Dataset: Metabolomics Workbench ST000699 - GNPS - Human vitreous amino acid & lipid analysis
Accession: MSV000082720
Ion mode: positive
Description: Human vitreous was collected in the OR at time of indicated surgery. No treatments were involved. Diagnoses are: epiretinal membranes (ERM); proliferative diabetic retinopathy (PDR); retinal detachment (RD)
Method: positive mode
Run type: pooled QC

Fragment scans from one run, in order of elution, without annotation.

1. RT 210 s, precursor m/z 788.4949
strong (>30%): 788.4944
medium (5-30%): 184.0719
weak (<5%): 59.0615 397.2953

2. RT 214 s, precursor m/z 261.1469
strong (>30%): 98.9766 99.9797 140.0020 158.9967
medium (5-30%): 141.0034 158.9328 159.0302 160.0057 160.0312 201.0628
weak (<5%): 56.9645 116.9819 141.0399 200.0564

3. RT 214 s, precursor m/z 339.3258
strong (>30%): 98.9755 158.9964 219.0177 256.9664 257.2572 279.0378
medium (5-30%): 57.0689 100.1232 114.9627 116.9852 154.9328 171.0275 177.0060 196.9105 214.2586 219.0545 297.1019

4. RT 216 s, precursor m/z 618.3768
strong (>30%): 618.3746
medium (5-30%): 88.1129 559.1674
weak (<5%): 119.0864 228.1177 413.2617 531.2794 601.3490

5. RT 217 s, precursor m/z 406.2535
strong (>30%): 406.2496
medium (5-30%): 196.1121 346.0218 365.2640 365.3195
weak (<5%): 59.0635 119.0846 120.0870 138.9698 149.0191 167.0528 207.0364 223.0609 227.1348 244.9114 258.0357 281.0570 297.0871 371.2339 391.2142 391.2238

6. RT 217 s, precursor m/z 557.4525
strong (>30%): 177.0898 178.0937 557.4515
medium (5-30%): 59.0630 133.0622 372.2255 373.3021 540.4655 554.0159
weak (<5%): 66.9101 119.0877 167.0747 371.2020 413.2444 453.2041 540.3089

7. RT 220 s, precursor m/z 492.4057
strong (>30%): 102.1277 492.4035
medium (5-30%): 307.1073 363.1681 419.2309 475.2960
weak (<5%): 60.0826 100.1131 251.0469 325.2130 369.0068 433.2787 475.1900 475.2691 475.3217

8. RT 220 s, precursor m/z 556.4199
strong (>30%): 177.0897 556.4239
medium (5-30%): 133.0649 373.1020 482.2274 494.2427 539.3000
weak (<5%): 59.0604 87.0418 105.0725 119.0822 171.0493 177.1121 177.8398 355.0702 365.3154 366.0887 371.0960 371.2003 371.2203 405.2310 405.3191 413.2609 414.2643 485.4230 496.2369

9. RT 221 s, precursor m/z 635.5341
strong (>30%): 467.1399 523.2012 579.2639
medium (5-30%): 59.0633 163.1108 219.1749 223.0488 245.0989 279.1112 355.2271 361.0973 411.0747 555.2507 575.2763 575.3677 618.1664 618.1843 618.3561 633.2958
weak (<5%): 115.1108 159.0766 215.1419 271.1917 297.1305 335.1784 499.2029 549.2614 618.4384

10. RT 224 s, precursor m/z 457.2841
strong (>30%): 323.2228 345.1584 397.2908 401.2224 457.2783
medium (5-30%): 59.0642 285.1675 289.0952 289.1195 337.2392 341.2332 341.2525 355.2454 397.2733 397.3068 415.2823
weak (<5%): 155.0329 180.9865 256.9684 337.2606 374.9508 379.2509 415.2665

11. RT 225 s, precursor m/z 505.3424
strong (>30%): 59.0618 115.0896 149.0219 338.2203 399.2688
medium (5-30%): 59.0799 88.1129 133.0826 134.0649

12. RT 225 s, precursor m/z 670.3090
strong (>30%): 653.2774
medium (5-30%): 541.1602 597.2211 653.3539 670.3050
weak (<5%): 279.0858 329.0982 409.0558 660.3272

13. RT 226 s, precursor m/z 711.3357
strong (>30%): 711.3304
medium (5-30%): 59.0620 651.3270
weak (<5%): 184.0697 413.2578 413.2844 583.0944 583.9177 595.2952 607.1320 614.4866 651.3564

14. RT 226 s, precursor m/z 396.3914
strong (>30%): 59.0654 172.0385 295.1938 396.3947
medium (5-30%): 81.0712 111.1168 121.0052 378.3402 379.2686 379.3222
weak (<5%): 154.0291

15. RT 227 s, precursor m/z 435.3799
strong (>30%): 435.3737
medium (5-30%): 216.9423 256.9672 362.1073 374.9370 393.2983 400.3297 417.3627
weak (<5%): 59.0784 89.0582 100.1104

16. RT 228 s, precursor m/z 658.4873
strong (>30%): 658.4863
medium (5-30%): 177.0905 598.4203
weak (<5%): 59.0606 89.0628 133.0646 221.1152 265.1529 266.1634 268.1859 459.2570 558.1588 617.1566 617.1776 617.1962 622.4606 641.4033

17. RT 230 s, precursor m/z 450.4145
strong (>30%): 59.0623
medium (5-30%): 60.0651 347.3164 415.3523 433.3773 450.4078
weak (<5%): 59.0863 60.0821 89.0602 149.0222 151.0931 151.1008 267.0349 281.0524 341.0488 390.3454 391.2792 433.1540

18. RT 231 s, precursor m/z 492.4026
strong (>30%): 102.1279
medium (5-30%): 307.1104 363.1730 419.2318 475.2970 492.4057
weak (<5%): 60.0831 251.0468 298.9302 397.0834 475.1804

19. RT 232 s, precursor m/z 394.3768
strong (>30%): 59.0621 394.3790
medium (5-30%): 149.0218 150.0249 151.0267 152.0316 169.0373 195.1205 281.1643 377.2842 377.3250
weak (<5%): 57.0731 58.0770 59.0865 71.0921 72.1018 89.0616 114.1378 167.0333 168.0350 229.9297 229.9426 263.1469 282.1558 335.1283

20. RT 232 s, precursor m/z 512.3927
strong (>30%): 421.3667 467.3702 495.3734 512.3958
medium (5-30%): 99.0461 133.0665 177.0907 323.3326 327.1831 327.2010 333.3185 335.3300 363.3214 379.3471 379.3637 417.3307 430.2528 435.3413 449.3548 477.3620 477.3913
weak (<5%): 113.0630 133.0876 165.1693 389.3563 407.3513 459.3554 467.3993

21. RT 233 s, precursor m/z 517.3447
strong (>30%): 327.2525 328.2575 355.2842 356.2860 517.3494
medium (5-30%): 127.1115 457.2772
weak (<5%): 57.0726 67.0562 81.0720 110.1083 128.1142 155.1442 156.1481 279.0186 384.3154 413.2557 413.2786 473.3829 489.3714

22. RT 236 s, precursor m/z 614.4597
strong (>30%): 177.0907 614.4631
medium (5-30%): 415.2314
weak (<5%): 73.0504 133.0633 245.2274 263.2400 279.2348 281.0499 281.2441 299.2603 317.2707 453.3729 517.3710 555.1720 555.3662 561.4805 563.3383 579.1113 579.3690 579.3928 579.4947 579.5168 596.4585 597.3262 597.4100 597.4637 597.5082

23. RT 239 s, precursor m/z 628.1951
strong (>30%): 355.0692 371.1006 628.1953
medium (5-30%): 223.0624 266.9993 281.0513 297.0816 341.0164 429.0908 445.1211 593.1642 611.1667
weak (<5%): 73.0473 147.0644 167.0540 207.0303 221.0876 225.0433 241.0736 268.9770 285.0115 299.0602 359.0310 389.1162

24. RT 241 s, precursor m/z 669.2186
strong (>30%): 669.2189
medium (5-30%): 59.0625 219.1738 279.0947 564.9925 596.3575 616.1781 633.3497
weak (<5%): 278.9546 396.8506 413.2653 422.7728 429.2308 442.9233 546.8077 546.9001 548.9319 564.9103 565.1603 576.9780

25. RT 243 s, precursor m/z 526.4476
strong (>30%): 88.1120 526.4423
medium (5-30%): 133.0852 177.1098 327.2033 413.2673 509.3977
weak (<5%): 88.0779 89.0611 239.1462 283.1743 315.2839 413.2444 491.4429 509.2154 509.2343

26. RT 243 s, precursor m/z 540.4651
strong (>30%): 102.1270 221.1400 225.0655 283.0514 289.1033 301.0610 413.2673 454.2638 487.3814 496.2992 505.3909 505.4142 523.1216 523.4083
medium (5-30%): 102.1377 105.0342 133.0763 133.0846 150.1090 207.0376 223.2258 251.1969 282.0485 337.3051 372.9765 414.2765 451.3836 480.2509

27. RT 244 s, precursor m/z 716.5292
strong (>30%): 716.5287
medium (5-30%): 149.0212 177.0881 326.3388 391.2848
weak (<5%): 57.0705 113.1318 133.0615 167.0336 261.1426 279.1515 279.1653 324.3270 325.3287 326.3769 391.3112 503.2765 620.4007 656.4066 672.1240 672.1734 699.2080 699.3666

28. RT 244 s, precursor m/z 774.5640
strong (>30%): 184.0718 756.5573 774.5574
weak (<5%): 185.0837 367.3435 383.3232 384.3269 384.3935 391.2917 449.3481 615.4977 670.3560 672.1293 756.6200

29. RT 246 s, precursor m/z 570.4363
strong (>30%): 177.0902 570.4352
medium (5-30%): 133.0648 371.2080 489.4634 553.4823
weak (<5%): 180.0951 180.1635 245.2228 255.2333 372.9625 397.2926 409.3350 413.2663 414.2641 481.4326 499.4521 507.5102 517.4601 535.1483 535.3331 535.3647 535.4657 553.4247 568.5993

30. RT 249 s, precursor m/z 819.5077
strong (>30%): 429.2398
medium (5-30%): 184.0730 801.5829
weak (<5%): 185.0758 391.2803 625.1927 636.4697 653.3719 653.3956 671.3853 713.4161 717.3655 717.4972 733.4420 757.3063 757.3895 759.3574 759.3989 759.4316 760.4644 766.4193 784.5022 801.6082 802.4317

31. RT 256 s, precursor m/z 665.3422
strong (>30%): 665.3467
medium (5-30%): 119.0857 133.0654 237.1645 279.1242 411.1822 429.1926 441.1958
weak (<5%): 59.0546 59.0637 117.0864 173.1501 195.1107 235.1444 243.1009 279.1387 307.1311 369.2081 413.2702 439.3672 509.2388 531.2764 545.2579 603.4133 603.4327 603.4636 605.1855 663.1937

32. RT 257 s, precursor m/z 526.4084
strong (>30%): 177.0905 526.4159
medium (5-30%): 133.0636 327.1795 327.2067
weak (<5%): 133.0798 222.9003 343.0203 413.2647 413.2743 509.2279 509.3909 524.7642

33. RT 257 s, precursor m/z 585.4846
strong (>30%): 585.4820
medium (5-30%): 59.0627 160.0875 413.2618 567.4034 568.4178
weak (<5%): 145.0999 171.1121 180.1662 195.0601 195.1429 197.1372 209.1276 286.1965 289.1971 371.2480 381.2951 479.2204 525.3285

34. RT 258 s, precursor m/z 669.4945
strong (>30%): 610.4154 669.4882
medium (5-30%): 486.4258
weak (<5%): 59.0624 146.9803 184.0727 219.1736 279.0912 446.4383 587.3710 609.4296

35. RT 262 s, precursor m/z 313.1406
strong (>30%): 91.0557 149.0244
medium (5-30%): 72.0425 130.1193

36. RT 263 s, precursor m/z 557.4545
strong (>30%): 59.0675 167.0756 167.1203 522.1428
medium (5-30%): 59.0601 167.1586 223.0565 281.0414

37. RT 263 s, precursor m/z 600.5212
strong (>30%): 327.2503 411.3429 439.3811 600.5122
medium (5-30%): 102.1289 127.1107 193.1401 383.3109 413.2770 439.3628 473.4364
weak (<5%): 88.1097 155.1433 355.2872 439.4077 476.9915 582.4993

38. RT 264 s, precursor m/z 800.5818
strong (>30%): 782.5660 800.5737
medium (5-30%): 184.0726
weak (<5%): 391.2849 392.2912 393.2884

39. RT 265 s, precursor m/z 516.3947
strong (>30%): 327.2519 355.2838
medium (5-30%): 127.1115
weak (<5%): 57.0723 155.1422

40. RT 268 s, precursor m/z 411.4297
strong (>30%): 74.0985 88.1128 151.0285 394.2904
medium (5-30%): 150.0265
weak (<5%): 55.0600

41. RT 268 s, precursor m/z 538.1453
strong (>30%): 223.0643 281.0493 299.0585 521.1138 538.1507
medium (5-30%): 207.0308 225.0346 225.0470 415.0432 503.1087
weak (<5%): 297.0782 297.0864 326.9616

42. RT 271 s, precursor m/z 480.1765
strong (>30%): 266.9953 357.0670 373.0977
medium (5-30%): 73.0529 223.0661 223.0836 225.0589 226.0414 268.9985 281.0529 283.0445 283.0540 298.0835 299.0766 355.0592 356.0667 360.3176 371.1056 372.1070 420.3280 420.3443 463.1348
weak (<5%): 207.0316 224.0664 225.0426 239.0929 281.0428 282.0463

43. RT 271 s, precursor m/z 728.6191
strong (>30%): 391.2838
medium (5-30%): 149.0225 167.0326 261.1482 279.1584
weak (<5%): 71.0863 113.1328 390.0414 728.6112

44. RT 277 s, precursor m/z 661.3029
strong (>30%): 184.0729
weak (<5%): 86.0958 601.4406 643.2938 643.5259

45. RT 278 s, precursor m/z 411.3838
strong (>30%): 109.1009
medium (5-30%): 67.0570 71.0869 127.1102 135.1220 149.0227 150.0228 152.0292 202.9583 267.2623 310.1696 351.2592 393.3530 394.2801 394.3128
weak (<5%): 150.0476

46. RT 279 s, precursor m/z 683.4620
strong (>30%): 683.4634
medium (5-30%): 59.0624 500.4417 623.3177 624.4417
weak (<5%): 86.0995 219.1683 579.5211 623.4065 642.2819 666.3644

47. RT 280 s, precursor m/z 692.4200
strong (>30%): 692.4112
medium (5-30%): 88.1120 184.0785 605.3090
weak (<5%): 632.3520 683.5129

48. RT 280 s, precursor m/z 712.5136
strong (>30%): 712.5229
medium (5-30%): 88.1143 695.3677

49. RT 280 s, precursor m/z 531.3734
strong (>30%): 531.3701
medium (5-30%): 59.0622 377.0907
weak (<5%): 59.0828 95.0926 119.0846 141.1001 321.0247 342.2343 342.2682 356.2796 369.2626 370.2792 415.2014 419.1782 433.1378 433.1511 471.2561 471.2758 474.2181 474.2520 475.2382 489.2114 529.6523

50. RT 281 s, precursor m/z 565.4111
strong (>30%): 509.1820
medium (5-30%): 223.0510 271.2036 279.1142 335.1767 397.0576 453.1233
weak (<5%): 159.0809 175.0155 193.0400 205.0410 215.1424 241.0628 297.1228 377.0877 413.3235 431.3332

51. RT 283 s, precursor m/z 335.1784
strong (>30%): 335.1740
medium (5-30%): 149.0230 223.0497 256.9574
weak (<5%): 57.0744 239.0838 256.9708 271.1982 271.2098 277.1315 279.1098
